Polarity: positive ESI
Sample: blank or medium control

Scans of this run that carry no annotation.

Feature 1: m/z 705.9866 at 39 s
84.9567	10
216.9241	5
245.9394	9
400.3235	7
410.9923	6
422.9851	5
480.0830	7
512.0139	5
517.9984	6
560.8052	5
573.9333	5
582.0092	6
598.5101	7
601.9329	10
601.9985	5
644.0057	100
645.0117	13
646.0040	7

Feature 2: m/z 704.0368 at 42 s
86.0930	8
135.0016	4
254.8792	4
276.9312	6
288.8769	6
356.8090	5
367.7378	5
412.9785	7
422.8645	6
469.4385	5
479.3052	4
512.9058	4
556.9238	4
568.8080	4
607.8326	5
622.0268	10
644.0111	100
645.0181	16

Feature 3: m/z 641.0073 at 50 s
165.9397	25
187.9718	21
250.0753	21
259.0823	22
286.9744	29
321.1176	21
433.0604	59
450.1216	22
456.0461	25
475.9359	25
492.3188	46
540.0027	25
551.5471	46
562.0104	50
574.4031	32
602.0232	43
628.7577	32
641.0110	100

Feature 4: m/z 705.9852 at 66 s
83.0229	4
166.0101	3
186.9609	5
269.9140	4
341.0008	5
370.9756	3
414.8878	5
466.9545	3
521.4918	5
546.9772	4
569.9650	3
602.0215	7
605.1702	4
622.0248	3
627.1138	4
643.9634	10
644.0138	100
645.0150	17

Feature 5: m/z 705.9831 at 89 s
84.0810	8
260.9140	7
380.9996	7
394.8912	5
448.9866	5
496.9432	5
518.0073	5
532.0562	6
538.0126	8
568.9811	6
582.8958	6
622.0380	6
644.0095	100
644.9601	6
645.0244	10
662.1495	5
686.0355	6
705.9838	17

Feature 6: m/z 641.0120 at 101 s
278.0405	100
351.9665	61
397.0807	55
425.9315	61
454.9595	71
456.0676	55
489.8599	81
492.9720	61
499.0417	68
501.9990	55
511.0365	61
540.0027	68
551.1380	81
562.0028	61
580.9297	68
583.0129	61
601.9979	65
638.0019	58

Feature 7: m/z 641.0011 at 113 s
189.9198	29
204.9724	44
252.0529	32
298.9902	40
302.9722	29
336.1165	29
392.9344	32
411.0273	29
419.0231	35
458.9666	41
475.0010	36
503.9823	29
509.3464	29
517.2238	28
553.0100	31
561.4725	26
602.0299	41
641.0048	100

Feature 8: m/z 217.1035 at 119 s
97.0208	8
111.0792	7
129.9810	9
141.9892	6
146.9975	9
167.9864	10
169.9881	7
184.0758	7
190.1251	5
192.9993	32
206.9910	7
211.0105	7
217.1069	100

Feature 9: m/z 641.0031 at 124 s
117.0739	69
151.9014	56
190.9437	100
204.9624	89
246.9227	69
256.9948	61
260.9275	100
307.0457	56
324.0189	83
354.9561	69
490.4273	61
499.0974	56
518.0168	64
521.9844	64
548.5065	83
552.5116	58
602.0093	81
640.9987	89

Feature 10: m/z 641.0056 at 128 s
220.8248	53
227.9197	46
289.9567	36
316.9544	35
325.2565	36
403.9849	36
414.9524	46
435.8419	35
465.0542	40
472.4827	37
476.9870	39
515.4774	49
524.0168	36
537.0184	40
568.0692	47
602.0227	43
603.0329	37
641.0086	100

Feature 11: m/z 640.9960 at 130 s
125.9846	100
131.0933	85
167.0208	76
208.0622	70
296.9639	85
347.9302	82
373.9590	64
380.9072	73
452.0143	91
457.2154	73
459.1908	82
480.9608	73
512.5068	79
538.0585	64
545.8060	67
579.9506	70
622.0195	67
623.0228	70

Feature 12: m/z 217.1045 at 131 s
88.9515	5
94.0750	9
127.1125	5
136.9715	4
165.0095	12
183.0193	9
193.0029	24
195.0231	6
211.0150	10
217.1051	100

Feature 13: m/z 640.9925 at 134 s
213.0038	37
250.0056	48
330.0429	38
362.0185	37
406.9631	51
407.9784	45
481.9934	45
483.0940	37
490.0125	35
510.1919	48
517.3167	38
520.6246	35
537.0388	35
594.0242	46
601.9950	63
605.4193	52
639.0533	37
640.9998	100

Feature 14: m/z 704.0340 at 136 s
185.9441	7
225.0277	7
282.0074	8
294.0402	7
306.1057	7
353.0420	8
362.9756	6
394.9020	9
432.8929	6
463.9561	8
532.4107	6
532.6133	8
543.1733	7
575.0730	6
582.2903	12
644.0099	100
645.0140	15
650.0029	7

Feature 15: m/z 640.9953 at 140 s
215.0075	38
219.0220	44
249.0801	29
296.9676	36
358.9337	33
376.2109	35
391.9360	33
422.0853	28
450.0110	32
469.5066	38
472.9046	31
492.8894	35
518.8256	32
555.0244	32
571.8554	44
582.0314	36
602.0247	100
639.2465	57

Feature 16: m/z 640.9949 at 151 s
256.9615	97
261.9555	64
288.9355	70
311.9658	67
330.9435	67
332.9619	73
351.9945	64
382.9927	67
407.9329	64
412.9597	67
484.9625	67
523.0058	67
528.1467	73
548.5002	100
596.2000	97
602.0175	64
623.0284	76
635.1125	67

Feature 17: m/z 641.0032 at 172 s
223.9584	93
224.0246	60
226.1018	88
259.0109	43
270.9707	64
370.0071	45
373.9714	55
375.0499	45
401.4749	100
443.0271	62
482.5525	50
484.4486	62
502.5621	64
532.9866	48
563.7936	48
602.0582	79
607.6819	52
638.7335	50

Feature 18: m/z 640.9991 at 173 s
175.9686	29
254.9646	29
284.0136	23
304.9951	22
311.1826	33
330.9948	23
370.0276	28
377.0311	25
392.9732	26
417.0173	21
438.9855	20
464.9994	20
481.9618	20
565.1597	19
572.0404	36
602.0226	54
619.1100	19
641.0005	100

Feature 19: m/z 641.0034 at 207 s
112.9070	23
213.0493	23
254.9268	25
257.0351	36
290.9430	31
344.2021	31
355.9041	24
366.9847	31
379.8610	22
537.8828	31
560.5266	40
582.0131	24
585.0329	23
591.5202	24
602.0240	40
605.1700	31
618.6494	24
641.0029	100

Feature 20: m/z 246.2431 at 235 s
88.0740	5
99.0081	3
106.0890	3
133.1001	5
141.0084	4
149.0524	3
169.0165	3
184.2009	3
189.0331	5
192.0172	4
193.0335	4
205.0123	3
209.0234	3
209.1234	4
209.1564	3
228.2505	3
229.2342	5
246.2442	100

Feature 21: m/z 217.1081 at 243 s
81.0306	7
100.9924	5
119.0011	6
123.0812	12
165.0106	8
173.0099	6
173.0604	9
174.9890	7
193.0021	14
195.0229	6
209.0040	7
209.0665	4
217.1062	100

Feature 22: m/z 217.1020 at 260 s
84.9448	47
136.0061	65
181.0817	90
181.1570	43
189.0303	85
191.0369	63
193.0017	60
194.9986	85
195.1194	55
200.1182	43
211.0139	100
215.2751	47

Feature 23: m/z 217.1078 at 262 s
141.0945	100
173.0620	50
193.0007	88
193.0821	72
193.9926	53

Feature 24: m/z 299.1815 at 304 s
89.0593	5
158.9995	6
175.0912	6
182.0315	7
232.0444	5
237.0526	6
238.0950	7
253.1765	6
265.1442	6
266.9602	9
277.0125	7
278.9767	8
279.2327	6
281.1864	7
283.1744	12
297.1626	6
297.2375	13
299.1833	100

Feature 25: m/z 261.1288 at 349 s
102.0210	7
131.0076	10
188.9925	8
191.0084	6
198.8576	9
205.0344	5
218.0410	6
220.0436	5
221.0298	5
261.1305	100

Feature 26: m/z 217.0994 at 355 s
95.0495	50
107.0835	100
151.9452	66
163.0952	81
171.0111	91
189.0263	59
199.0585	69
212.0003	75

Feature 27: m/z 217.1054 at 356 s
97.9905	5
110.0617	9
128.9701	8
128.9940	15
152.9018	9
177.1372	9
186.0095	9
190.9854	7
193.0055	8
193.9127	10
200.9420	10
217.1059	100

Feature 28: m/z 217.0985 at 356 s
119.0851	100
134.9653	70
165.0088	64
172.0182	85
172.9390	64
177.0064	70
200.0768	48
200.1297	73
207.0551	67

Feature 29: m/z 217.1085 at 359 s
106.0540	7
122.9949	7
128.9826	6
133.9228	10
185.0537	5
192.9957	5
194.0252	10
194.1075	11
207.0762	9
217.1050	100

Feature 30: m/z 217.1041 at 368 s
100.9883	6
116.9411	6
169.9499	6
181.0469	9
217.1064	100

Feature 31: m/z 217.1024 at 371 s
131.0081	10
133.9253	10
140.0706	7
193.0015	11
193.0218	8
207.0190	7
215.1133	5
217.1032	100

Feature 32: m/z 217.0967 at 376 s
79.0556	61
133.9377	68
174.1343	100
174.9594	53
174.9875	58
180.0315	45
192.9938	68
194.1016	87
199.0623	61
201.1246	66
203.1049	82
206.1046	66

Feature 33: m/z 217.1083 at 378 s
136.0229	43
148.0866	55
172.9525	40
174.9916	38
179.0636	55
189.9402	59
195.1002	47
203.0959	100
204.1065	50
211.0090	45

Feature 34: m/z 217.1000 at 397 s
133.9301	49
146.9949	51
151.9409	100
157.0050	49
194.0021	56

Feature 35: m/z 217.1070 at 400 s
131.9556	5
133.9348	6
133.9715	5
152.9775	5
169.0847	11
183.0206	8
217.1056	100

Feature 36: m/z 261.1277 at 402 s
80.9447	6
119.0541	8
178.0549	6
180.1122	8
207.0056	11
225.1104	7
245.0872	7
261.1302	100

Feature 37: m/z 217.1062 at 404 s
151.9348	7
177.0064	7
195.0120	6
217.1051	100

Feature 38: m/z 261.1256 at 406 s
180.5552	100
205.0767	63
230.0888	63

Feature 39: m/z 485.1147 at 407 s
157.0141	4
169.0533	7
209.1266	6
225.0652	9
232.9955	5
292.9833	5
293.1455	5
315.1134	5
318.2501	7
421.9994	6
427.1638	5
443.0931	5
447.1204	7
448.4555	5
449.2632	6
457.9803	5
465.3610	6
485.1112	100

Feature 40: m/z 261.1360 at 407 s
109.1050	63
135.0027	44
182.0998	74
201.0045	100
203.0668	51

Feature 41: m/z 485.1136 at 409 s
80.9489	7
162.9612	7
176.9331	9
208.9443	7
226.9825	8
250.1960	6
286.0239	9
294.9675	6
299.0607	10
327.0413	8
367.0537	7
373.3031	7
376.1528	11
391.8443	7
437.7586	11
482.4036	7
483.3627	18
485.1101	100

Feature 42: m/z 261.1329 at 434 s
85.1030	7
135.0035	5
238.1182	12
242.0809	5
261.1365	100

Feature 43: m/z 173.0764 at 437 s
108.9020	10
126.0885	5
149.9407	10
150.0637	11
154.1278	8
167.9527	9
173.0780	100

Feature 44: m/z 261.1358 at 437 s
147.0154	70
203.0696	100

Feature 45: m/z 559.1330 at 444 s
162.1014	3
223.0564	4
225.0476	5
229.0182	2
281.2901	6
282.0300	3
282.2815	4
285.0006	3
293.0041	3
335.1016	3
356.0688	2
371.1078	4
372.1056	5
373.0837	5
373.1231	8
374.0984	2
497.1446	3
559.1316	100

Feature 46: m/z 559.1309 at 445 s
81.0698	3
113.0722	3
223.0602	4
225.0417	4
225.0658	4
226.0400	4
227.0504	5
235.1306	3
272.8649	3
294.1447	3
299.0576	4
355.0620	4
372.1089	4
373.1090	6
374.0948	9
556.3575	6
557.3057	3
559.1314	100

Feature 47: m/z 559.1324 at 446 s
81.0341	4
143.0127	4
223.0574	4
225.0571	10
252.9822	7
267.0163	7
281.2951	4
282.2809	17
372.1037	9
373.0937	15
373.1270	5
374.1070	10
415.2538	5
428.7727	6
551.3940	4
556.3059	5
557.4341	4
559.1299	100

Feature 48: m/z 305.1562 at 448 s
137.0214	8
142.8966	9
162.1118	6
176.0778	8
177.0156	8
243.1317	6
246.9733	6
267.1059	10
303.1583	6
305.1580	100

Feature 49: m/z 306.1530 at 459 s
93.0722	100
135.0819	87
172.9756	83
253.0227	83
291.1536	63
304.0850	57

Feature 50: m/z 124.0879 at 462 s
99.9465	6
124.0870	100

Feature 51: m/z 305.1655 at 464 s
146.0632	38
204.1069	60
219.1225	62
238.9363	76
245.1225	55
263.0958	50
267.9500	45
303.1422	100
303.2522	71

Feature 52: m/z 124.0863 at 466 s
123.0900	12
123.9650	5
124.0462	4
124.0868	100

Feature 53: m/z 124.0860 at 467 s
115.9602	4
124.0864	100

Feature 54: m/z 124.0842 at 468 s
123.0925	12
124.0401	5
124.0875	100

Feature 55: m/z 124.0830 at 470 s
94.0314	100
107.0630	61
121.8421	64

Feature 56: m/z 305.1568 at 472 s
117.0361	5
184.0977	7
199.1596	7
219.9850	5
241.9499	6
255.8933	5
303.1518	5
305.1569	100

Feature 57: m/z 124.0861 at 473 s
123.0908	11
123.9628	6
124.0431	5
124.0865	100

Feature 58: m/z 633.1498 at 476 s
87.0484	4
125.0002	4
175.1340	8
184.0773	4
223.0571	8
224.0572	4
227.0424	4
242.2126	4
265.0341	4
285.0056	5
342.0291	4
357.0638	7
369.2516	4
372.1104	10
373.0983	20
374.1091	4
631.3596	12
633.1506	100

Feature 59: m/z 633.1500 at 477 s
224.0653	4
225.0354	3
286.0040	3
297.0778	2
298.1082	2
299.0713	4
301.0620	2
355.0668	5
357.0695	4
371.0944	3
372.1010	4
373.0976	7
374.1036	3
445.1170	4
447.1125	3
631.3065	4
631.3587	9
633.1496	100

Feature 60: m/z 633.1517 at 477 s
117.0902	4
223.0669	4
224.0070	4
235.0828	3
240.0751	4
286.0098	5
297.0797	4
301.0710	5
357.0721	10
371.0974	5
372.0980	7
373.0988	15
374.0974	7
433.0108	4
447.1134	6
599.4611	4
631.3669	17
633.1482	100

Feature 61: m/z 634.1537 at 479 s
135.0132	10
152.0962	14
175.1323	15
224.0361	12
231.0606	14
268.0020	10
329.2260	11
335.2630	10
372.1010	18
374.0928	15
508.9887	10
520.8387	10
592.4285	13
631.3578	71
631.4782	11
632.3728	21
632.4302	20
634.1510	100

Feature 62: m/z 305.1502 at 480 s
184.0836	76
303.1466	100

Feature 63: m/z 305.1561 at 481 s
169.0642	5
185.1186	4
191.8891	5
244.1808	5
263.9331	3
303.1302	4
303.1834	9
303.2474	5
305.1555	100

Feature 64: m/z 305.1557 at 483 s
132.9844	5
141.0411	7
186.1300	5
221.1001	11
232.8405	6
305.1589	100

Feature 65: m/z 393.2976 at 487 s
82.9470	5
145.0968	6
149.0230	4
225.9138	5
265.0256	6
305.2100	5
331.1627	5
333.2123	4
353.2788	5
369.2445	7
374.2826	4
393.3012	100

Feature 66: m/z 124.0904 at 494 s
123.0875	6
124.0872	100

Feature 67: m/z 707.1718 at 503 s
145.0725	4
165.0551	5
173.0775	6
266.9972	11
287.0039	11
297.0807	8
344.7679	4
369.2116	5
373.0932	13
446.1195	8
448.1362	6
509.2267	4
548.0578	4
605.5488	5
644.0079	6
651.3416	5
704.6238	9
707.1694	100

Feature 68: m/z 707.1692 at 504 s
165.1254	3
175.1304	4
281.0491	2
284.8146	2
285.0107	2
299.0727	5
301.0576	3
356.0795	4
357.0699	4
359.0699	3
367.1333	2
371.1011	8
373.0991	11
394.3418	3
447.1309	4
521.4387	3
705.6305	5
707.1683	100

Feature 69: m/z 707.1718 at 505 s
117.0912	7
190.9038	7
223.0574	5
224.0661	8
225.0462	9
226.0448	6
286.0057	10
293.1878	5
355.0685	6
371.1008	11
373.2521	4
374.1018	7
390.2345	4
518.3455	4
649.4236	4
704.5287	6
704.5944	4
707.1676	100

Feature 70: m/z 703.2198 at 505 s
223.0636	60
225.0411	50
229.1342	24
268.0132	30
285.0075	75
298.0822	33
299.0616	69
355.0702	100
356.0730	31
359.0312	56
371.1002	82
374.0912	27
401.1860	27
438.8037	25
445.1218	81
497.3338	26
699.9608	24
700.2917	27

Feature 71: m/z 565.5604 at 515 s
169.0838	7
281.2963	43
282.2774	62
283.2812	15
284.2735	7
309.3242	15
310.3188	11
311.3182	13
351.7936	7
361.0169	8
373.2936	8
400.7282	8
421.2617	7
463.3609	8
500.2653	8
563.3749	17
563.5465	8
565.5673	100

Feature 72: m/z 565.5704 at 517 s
281.3015	19
282.2434	6
282.2829	42
283.2864	11
285.8199	6
287.1907	5
299.3089	14
309.3232	8
309.3483	10
310.3112	62
311.3146	15
327.3396	10
437.8063	7
458.9772	6
562.5785	11
563.4839	8
563.5654	12
565.5662	100

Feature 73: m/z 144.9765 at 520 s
103.9534	5
121.9650	100
131.9627	23

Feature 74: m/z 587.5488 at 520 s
80.9482	8
105.0668	8
117.0929	7
178.0557	6
191.1042	8
234.1778	9
267.9391	6
285.9401	8
319.1774	9
337.8741	17
349.9785	12
419.0774	7
471.0011	7
487.2371	6
569.2490	9
585.7158	7
586.0355	9
587.5540	100
